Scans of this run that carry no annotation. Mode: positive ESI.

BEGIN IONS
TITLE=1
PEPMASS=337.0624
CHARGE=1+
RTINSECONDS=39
62.982 2
132.003 12
134.019 1
138.053 5
146.019 4
160.035 2
164.030 2
175.046 6
178.009 3
203.077 10
204.025 21
216.890 2
217.057 5
221.052 1
221.088 4
233.051 5
247.067 6
261.046 2
265.065 1
273.006 1
279.057 13
337.062 100
END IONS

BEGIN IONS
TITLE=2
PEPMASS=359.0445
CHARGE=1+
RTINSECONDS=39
62.982 4
80.948 2
132.003 6
134.019 3
138.053 3
146.019 2
189.061 2
191.040 2
199.991 12
204.024 10
226.008 2
255.033 7
257.048 5
269.049 40
271.064 2
287.059 13
301.038 13
313.039 2
315.055 3
323.020 2
339.039 3
359.045 100
END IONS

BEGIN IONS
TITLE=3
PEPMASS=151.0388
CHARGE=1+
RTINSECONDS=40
56.965 7
73.029 6
82.014 7
86.993 8
89.007 4
96.015 3
98.013 5
98.976 6
100.025 40
101.008 3
104.013 4
105.003 22
110.008 7
110.012 10
116.986 6
118.035 7
119.018 20
123.081 4
128.019 100
134.996 3
137.029 13
146.030 10
END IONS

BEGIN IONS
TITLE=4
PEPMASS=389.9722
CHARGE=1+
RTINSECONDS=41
80.948 5
83.090 4
132.004 32
146.019 16
150.014 5
204.941 11
210.050 11
218.957 15
222.952 5
251.994 7
253.025 12
264.965 7
273.962 41
279.004 27
291.973 60
301.994 50
345.941 8
345.984 100
369.396 6
389.975 39
END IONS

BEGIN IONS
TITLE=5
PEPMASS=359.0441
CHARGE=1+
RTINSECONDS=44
62.982 6
80.948 4
109.098 2
132.003 6
134.019 3
138.053 3
199.991 10
204.025 12
226.006 2
243.032 2
255.034 7
257.050 6
261.056 2
269.049 42
271.064 2
287.060 13
301.038 11
313.036 2
315.056 4
323.021 3
339.037 4
359.044 100
END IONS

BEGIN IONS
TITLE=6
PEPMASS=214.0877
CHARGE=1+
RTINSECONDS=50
74.006 2
101.003 36
128.951 17
131.930 5
136.074 100
146.962 9
149.941 12
149.961 5
154.084 2
172.953 6
172.977 4
190.963 2
END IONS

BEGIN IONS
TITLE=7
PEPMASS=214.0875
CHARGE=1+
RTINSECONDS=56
74.006 5
76.022 2
90.904 2
101.003 37
105.935 4
113.964 3
120.012 2
126.973 2
128.951 28
131.930 12
136.074 100
146.961 11
149.941 26
149.961 5
162.022 3
167.972 2
172.954 9
172.978 5
190.997 3
END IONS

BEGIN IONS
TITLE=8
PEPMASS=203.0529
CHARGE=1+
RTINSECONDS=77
73.065 3
97.065 3
125.096 3
145.856 3
161.097 6
179.991 5
203.053 100
END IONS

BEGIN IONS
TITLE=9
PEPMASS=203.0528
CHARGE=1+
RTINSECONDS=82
70.900 3
125.096 6
160.005 4
161.097 6
162.008 3
173.882 4
175.076 4
185.097 5
203.053 100
END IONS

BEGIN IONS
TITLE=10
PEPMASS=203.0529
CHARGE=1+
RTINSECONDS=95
84.960 8
89.126 4
127.830 5
133.866 6
157.101 5
161.097 7
161.945 9
175.112 6
179.991 6
184.969 6
185.060 7
185.096 7
203.053 100
END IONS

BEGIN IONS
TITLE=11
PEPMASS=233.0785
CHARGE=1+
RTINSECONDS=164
67.025 3
76.040 3
130.065 38
215.108 5
233.079 100
END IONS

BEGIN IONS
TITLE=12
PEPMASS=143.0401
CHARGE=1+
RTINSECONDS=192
56.965 9
70.013 20
79.018 100
85.065 3
88.023 57
97.008 3
97.029 3
97.065 2
102.013 3
120.024 18
END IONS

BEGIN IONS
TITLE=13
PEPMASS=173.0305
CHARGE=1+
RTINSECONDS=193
99.003 9
109.101 3
122.019 53
132.004 36
149.941 4
150.014 100
END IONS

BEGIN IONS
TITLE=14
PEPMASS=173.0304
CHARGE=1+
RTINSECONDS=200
99.003 10
109.101 2
122.019 55
132.004 34
149.941 3
150.014 100
END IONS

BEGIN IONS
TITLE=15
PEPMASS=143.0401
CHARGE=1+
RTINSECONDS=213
56.965 9
70.013 21
79.018 100
88.023 58
97.008 2
97.029 3
102.013 2
120.024 14
END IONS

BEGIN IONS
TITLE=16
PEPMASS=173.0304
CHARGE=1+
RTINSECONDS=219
99.003 8
104.009 2
109.101 2
122.019 52
132.004 33
149.941 3
150.014 100
END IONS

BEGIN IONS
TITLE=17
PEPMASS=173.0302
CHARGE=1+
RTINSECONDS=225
99.003 9
109.101 3
122.019 51
132.004 33
149.940 3
150.014 100
END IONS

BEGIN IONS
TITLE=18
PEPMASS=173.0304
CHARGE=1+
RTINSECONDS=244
99.003 9
109.101 2
122.019 53
132.004 36
150.014 100
173.031 2
END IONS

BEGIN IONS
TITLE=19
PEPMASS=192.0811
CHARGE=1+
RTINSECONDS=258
62.945 2
83.893 3
90.958 2
100.025 11
100.076 5
105.003 4
110.008 12
118.035 3
119.049 56
121.087 3
128.019 100
146.030 12
151.036 5
151.055 3
165.008 3
168.979 3
169.065 39
174.953 3
182.097 3
192.081 39
END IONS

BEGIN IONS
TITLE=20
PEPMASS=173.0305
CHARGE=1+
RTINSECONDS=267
99.003 9
122.019 52
132.004 33
150.014 100
END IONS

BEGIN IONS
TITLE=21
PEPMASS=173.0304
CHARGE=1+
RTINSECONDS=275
97.008 2
99.003 8
122.019 53
132.004 33
150.014 100
END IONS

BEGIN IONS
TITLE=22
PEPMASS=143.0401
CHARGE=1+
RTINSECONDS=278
56.965 10
70.013 24
79.018 100
88.023 50
97.029 2
120.024 7
END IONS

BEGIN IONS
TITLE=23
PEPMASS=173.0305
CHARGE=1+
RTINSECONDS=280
99.003 9
104.009 2
122.019 54
132.004 33
150.014 100
173.031 2
END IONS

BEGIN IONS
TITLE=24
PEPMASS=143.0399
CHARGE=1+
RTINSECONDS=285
56.965 11
70.013 22
79.018 100
88.023 51
97.029 2
120.024 8
END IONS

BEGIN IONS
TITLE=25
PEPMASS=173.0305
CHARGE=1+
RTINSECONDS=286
99.003 10
122.019 50
132.004 33
150.014 100
END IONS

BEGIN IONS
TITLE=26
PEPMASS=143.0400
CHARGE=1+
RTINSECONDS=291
56.965 12
70.013 24
79.018 100
88.023 48
120.024 6
END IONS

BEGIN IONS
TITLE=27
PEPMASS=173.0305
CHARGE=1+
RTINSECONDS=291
99.003 8
122.019 52
132.004 32
150.014 100
173.031 2
END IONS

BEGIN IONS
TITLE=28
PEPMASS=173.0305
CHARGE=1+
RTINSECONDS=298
99.003 10
122.019 51
132.004 31
150.014 100
END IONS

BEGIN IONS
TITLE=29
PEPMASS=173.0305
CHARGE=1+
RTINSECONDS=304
99.003 8
104.009 2
122.019 52
132.004 32
150.014 100
173.031 2
END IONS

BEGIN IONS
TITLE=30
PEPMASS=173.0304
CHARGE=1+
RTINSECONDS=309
99.003 8
122.019 52
132.004 33
150.014 100
173.030 2
END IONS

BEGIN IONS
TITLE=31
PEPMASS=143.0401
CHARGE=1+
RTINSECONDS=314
56.965 10
70.013 23
79.018 100
88.023 50
120.024 6
END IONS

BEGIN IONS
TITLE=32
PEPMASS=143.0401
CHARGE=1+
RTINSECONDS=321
56.965 10
70.013 24
79.018 100
88.023 47
120.024 6
END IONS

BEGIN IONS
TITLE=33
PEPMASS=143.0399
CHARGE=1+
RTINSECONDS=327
56.965 11
70.013 24
79.018 100
88.023 45
120.024 5
END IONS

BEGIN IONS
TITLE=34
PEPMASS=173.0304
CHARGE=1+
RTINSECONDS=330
99.003 8
104.009 2
122.019 52
132.004 33
150.014 100
173.031 2
END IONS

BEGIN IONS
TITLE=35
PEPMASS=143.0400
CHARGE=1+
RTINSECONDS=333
56.965 10
70.013 23
79.018 100
88.023 47
120.024 6
END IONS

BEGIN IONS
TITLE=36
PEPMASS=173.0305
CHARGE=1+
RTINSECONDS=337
99.003 8
104.009 2
122.019 54
132.004 32
150.014 100
173.031 2
END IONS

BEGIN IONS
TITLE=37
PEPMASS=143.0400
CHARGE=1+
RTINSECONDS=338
56.965 8
70.013 23
79.018 100
88.023 47
120.024 5
END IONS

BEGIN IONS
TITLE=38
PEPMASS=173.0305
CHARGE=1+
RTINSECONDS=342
99.003 10
104.009 2
122.019 55
132.004 35
150.014 100
173.031 3
END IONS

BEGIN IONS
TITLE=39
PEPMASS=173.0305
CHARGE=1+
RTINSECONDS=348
99.003 9
122.019 52
132.004 32
150.014 100
173.031 3
END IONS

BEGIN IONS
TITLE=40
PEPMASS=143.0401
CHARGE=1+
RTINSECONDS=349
56.965 11
70.013 24
79.018 100
88.023 48
120.024 5
END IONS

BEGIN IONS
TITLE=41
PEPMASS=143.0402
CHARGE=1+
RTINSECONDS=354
56.965 10
70.013 26
79.018 100
88.023 45
120.024 4
END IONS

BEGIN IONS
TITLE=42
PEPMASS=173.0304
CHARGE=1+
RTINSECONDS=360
99.004 8
122.019 51
132.004 33
150.014 100
173.030 2
END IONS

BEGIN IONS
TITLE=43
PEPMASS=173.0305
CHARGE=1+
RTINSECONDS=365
99.003 9
122.019 52
132.004 32
150.014 100
173.031 3
END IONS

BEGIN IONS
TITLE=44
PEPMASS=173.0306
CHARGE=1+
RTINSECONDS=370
99.003 8
104.009 2
122.019 49
132.004 32
150.015 100
173.031 2
END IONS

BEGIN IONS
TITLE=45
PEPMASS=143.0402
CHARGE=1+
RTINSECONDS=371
56.965 9
70.013 24
79.018 100
88.023 48
120.024 6
END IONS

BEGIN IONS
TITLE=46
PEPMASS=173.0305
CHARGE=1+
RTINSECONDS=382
99.003 8
122.019 50
132.004 33
150.014 100
END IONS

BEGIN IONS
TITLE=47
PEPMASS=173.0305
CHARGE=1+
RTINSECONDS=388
99.003 9
122.019 52
132.004 35
150.014 100
173.030 3
END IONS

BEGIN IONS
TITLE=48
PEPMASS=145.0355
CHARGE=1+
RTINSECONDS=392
72.009 2
81.015 12
90.020 10
97.008 5
104.009 4
121.966 4
122.019 100
145.035 3
END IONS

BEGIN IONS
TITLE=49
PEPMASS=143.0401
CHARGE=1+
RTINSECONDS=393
56.965 9
70.013 24
79.018 100
88.023 45
120.024 4
END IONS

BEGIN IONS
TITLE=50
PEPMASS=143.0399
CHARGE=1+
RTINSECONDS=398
56.965 10
70.013 24
79.018 100
88.023 44
120.024 3
END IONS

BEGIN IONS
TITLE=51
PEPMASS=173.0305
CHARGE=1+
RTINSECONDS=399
99.003 9
104.009 2
122.019 52
132.004 34
150.014 100
173.030 4
END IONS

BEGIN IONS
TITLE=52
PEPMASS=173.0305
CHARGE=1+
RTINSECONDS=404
99.003 9
104.009 2
122.019 52
132.004 33
150.014 100
173.030 3
END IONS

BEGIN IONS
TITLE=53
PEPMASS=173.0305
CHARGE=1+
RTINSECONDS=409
99.003 9
104.009 2
122.019 50
132.004 32
150.015 100
173.031 4
END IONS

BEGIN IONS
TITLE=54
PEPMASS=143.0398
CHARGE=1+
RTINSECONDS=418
56.965 10
70.013 26
79.018 100
88.023 45
120.024 3
END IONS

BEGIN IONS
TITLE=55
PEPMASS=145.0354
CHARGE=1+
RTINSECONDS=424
72.009 2
81.015 15
90.020 11
97.008 6
104.009 4
121.966 5
122.019 100
145.035 4
END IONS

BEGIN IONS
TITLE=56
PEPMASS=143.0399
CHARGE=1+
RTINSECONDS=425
56.965 10
70.013 26
79.018 100
88.023 41
120.024 3
END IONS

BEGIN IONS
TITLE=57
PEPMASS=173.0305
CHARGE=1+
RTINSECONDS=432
99.004 9
122.019 52
132.004 33
150.014 100
173.030 4
END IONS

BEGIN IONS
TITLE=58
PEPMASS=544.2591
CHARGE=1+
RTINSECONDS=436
63.948 3
66.001 3
111.951 4
129.071 3
200.042 4
288.082 4
383.168 5
388.819 4
390.164 8
406.160 6
408.176 38
411.162 4
424.170 11
426.186 100
440.166 9
444.196 31
451.015 4
458.180 5
458.255 5
462.207 31
END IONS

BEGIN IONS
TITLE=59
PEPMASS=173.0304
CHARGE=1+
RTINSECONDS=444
99.003 9
122.019 53
132.004 35
150.014 100
173.030 3
END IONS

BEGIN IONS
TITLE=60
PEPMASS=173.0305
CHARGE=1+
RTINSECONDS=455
99.003 9
122.019 54
132.004 32
150.014 100
173.030 3
END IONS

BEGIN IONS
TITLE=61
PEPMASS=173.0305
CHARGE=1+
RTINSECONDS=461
99.003 9
104.009 2
122.019 55
132.004 34
150.014 100
173.030 4
END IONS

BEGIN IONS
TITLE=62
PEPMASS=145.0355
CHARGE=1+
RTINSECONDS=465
60.958 3
72.009 3
81.015 21
90.020 14
97.008 6
100.112 3
104.009 4
121.967 6
122.019 100
145.036 4
END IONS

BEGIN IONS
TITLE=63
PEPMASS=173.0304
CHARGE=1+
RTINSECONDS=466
99.003 9
104.009 2
122.019 53
132.004 32
150.014 100
173.031 3
END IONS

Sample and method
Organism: Mus musculus
Instrument: Q Exactive
Preparation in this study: Microflow LC on a Q Exactive.
Study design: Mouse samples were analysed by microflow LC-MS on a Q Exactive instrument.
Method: microflow LC, Q Exactive
Data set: 07192021 samples QE data
Accession: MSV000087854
